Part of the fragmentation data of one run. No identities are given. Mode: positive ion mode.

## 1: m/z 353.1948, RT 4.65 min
-----
[107.086,29%]
[109.101,21%]
[119.085,12%]
[123.081,14%]
[125.096,21%]
[133.101,12%]
[135.080,21%]
[153.091,18%]
[165.091,37%]
[165.127,14%]
[183.102,20%]
[191.106,13%]
[195.102,12%]
[209.081,100%]
[237.111,18%]
[271.169,12%]
[289.179,26%]
[307.190,23%]
[317.174,22%]
[317.210,15%]
[335.185,24%]
[353.193,12%]
-----

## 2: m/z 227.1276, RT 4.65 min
-----
[107.049,22%]
[107.086,41%]
[109.101,59%]
[111.081,63%]
[121.101,44%]
[123.080,23%]
[125.096,57%]
[127.112,16%]
[135.117,51%]
[139.075,18%]
[145.101,30%]
[149.132,25%]
[151.112,35%]
[153.127,33%]
[157.086,21%]
[163.111,49%]
[173.096,29%]
[189.112,26%]
[191.106,43%]
[191.179,27%]
[209.153,24%]
[227.127,100%]
-----

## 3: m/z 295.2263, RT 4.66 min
-----
[105.070,15%]
[107.086,34%]
[109.101,28%]
[111.081,13%]
[119.086,25%]
[121.101,32%]
[125.096,28%]
[133.101,29%]
[135.117,24%]
[137.096,20%]
[145.101,14%]
[147.117,24%]
[149.132,19%]
[151.112,43%]
[161.132,22%]
[163.112,16%]
[165.127,22%]
[179.143,15%]
[241.195,14%]
[259.206,20%]
[277.215,100%]
[295.226,46%]
-----

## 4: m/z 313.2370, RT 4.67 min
-----
[105.070,11%]
[107.086,18%]
[109.101,21%]
[111.081,9%]
[113.096,10%]
[119.086,20%]
[121.101,22%]
[123.081,9%]
[123.117,12%]
[125.096,12%]
[133.101,13%]
[135.117,17%]
[137.096,14%]
[147.117,19%]
[149.132,13%]
[151.112,19%]
[161.132,12%]
[165.127,20%]
[241.194,10%]
[259.205,19%]
[277.216,100%]
[295.226,70%]
-----

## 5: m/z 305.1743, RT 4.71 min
-----
[105.070,15%]
[107.086,34%]
[109.101,23%]
[121.101,15%]
[125.096,24%]
[133.101,15%]
[135.080,36%]
[147.080,15%]
[153.091,27%]
[161.060,39%]
[165.091,26%]
[179.070,76%]
[179.106,29%]
[193.122,19%]
[195.101,42%]
[207.101,33%]
[219.138,34%]
[221.117,100%]
[241.158,23%]
[259.169,59%]
[287.164,54%]
[305.172,26%]
-----

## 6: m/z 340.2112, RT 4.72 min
-----
[107.086,4%]
[109.102,4%]
[125.096,3%]
[135.081,3%]
[153.091,14%]
[165.091,3%]
[171.102,7%]
[179.070,8%]
[179.106,3%]
[193.122,3%]
[195.101,10%]
[203.106,3%]
[207.101,7%]
[219.138,10%]
[221.117,75%]
[241.158,3%]
[259.169,45%]
[269.153,6%]
[277.179,15%]
[287.164,100%]
[305.174,24%]
[323.185,5%]
-----

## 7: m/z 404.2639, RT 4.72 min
-----
[107.086,12%]
[109.101,9%]
[119.086,4%]
[125.096,51%]
[135.080,5%]
[137.096,5%]
[143.107,11%]
[153.091,12%]
[155.106,5%]
[163.075,6%]
[171.101,26%]
[173.117,4%]
[189.112,100%]
[199.133,5%]
[211.094,4%]
[227.127,32%]
[245.139,6%]
[277.216,10%]
[295.189,7%]
[295.225,5%]
[369.226,89%]
[387.237,16%]
-----

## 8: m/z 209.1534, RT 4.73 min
-----
[105.070,16%]
[107.086,47%]
[109.065,17%]
[109.101,46%]
[119.086,17%]
[121.101,55%]
[123.081,50%]
[125.096,17%]
[131.086,18%]
[133.101,37%]
[135.080,21%]
[135.117,50%]
[145.101,26%]
[149.096,16%]
[149.132,30%]
[151.111,48%]
[153.090,20%]
[163.111,32%]
[173.132,21%]
[191.143,21%]
[191.179,46%]
[209.153,100%]
-----

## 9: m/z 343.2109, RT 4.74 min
-----
[107.086,19%]
[109.101,100%]
[111.081,4%]
[113.096,5%]
[119.086,21%]
[121.101,14%]
[125.096,65%]
[133.101,6%]
[135.080,7%]
[135.117,16%]
[137.096,58%]
[143.106,5%]
[145.101,9%]
[151.111,5%]
[153.091,9%]
[155.106,65%]
[163.112,25%]
[171.101,19%]
[181.122,4%]
[189.112,48%]
[191.106,4%]
[227.128,13%]
-----

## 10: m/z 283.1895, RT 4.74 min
-----
[107.049,7%]
[107.086,57%]
[109.065,7%]
[109.101,63%]
[111.081,13%]
[113.096,11%]
[117.070,17%]
[121.101,10%]
[125.096,100%]
[135.080,35%]
[137.096,7%]
[139.075,16%]
[153.091,31%]
[165.090,8%]
[167.106,10%]
[169.122,7%]
[171.101,31%]
[189.112,33%]
[195.101,8%]
[219.174,7%]
[247.169,7%]
[265.179,15%]
-----

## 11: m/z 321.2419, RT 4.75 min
-----
[105.070,14%]
[107.086,16%]
[109.065,21%]
[109.101,15%]
[119.086,14%]
[121.101,10%]
[125.096,11%]
[131.085,12%]
[133.101,11%]
[135.117,13%]
[145.101,12%]
[147.117,11%]
[165.127,100%]
[177.127,15%]
[179.143,10%]
[187.148,11%]
[205.158,11%]
[237.148,24%]
[243.210,11%]
[261.221,68%]
[303.231,54%]
[321.242,58%]
-----

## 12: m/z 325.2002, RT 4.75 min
-----
[105.070,5%]
[107.086,20%]
[109.101,100%]
[111.081,6%]
[119.086,19%]
[121.101,19%]
[123.080,7%]
[125.096,40%]
[131.085,6%]
[133.101,8%]
[135.080,7%]
[135.117,17%]
[137.096,42%]
[145.101,13%]
[151.111,6%]
[153.091,9%]
[155.106,33%]
[163.112,16%]
[171.102,6%]
[189.112,11%]
[261.184,6%]
[289.180,9%]
-----

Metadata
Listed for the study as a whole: Homo sapiens, Felis catus
Mass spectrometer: qExactive
Run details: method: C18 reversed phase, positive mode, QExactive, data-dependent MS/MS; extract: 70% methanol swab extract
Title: Fermentation Festival Samples GNPS
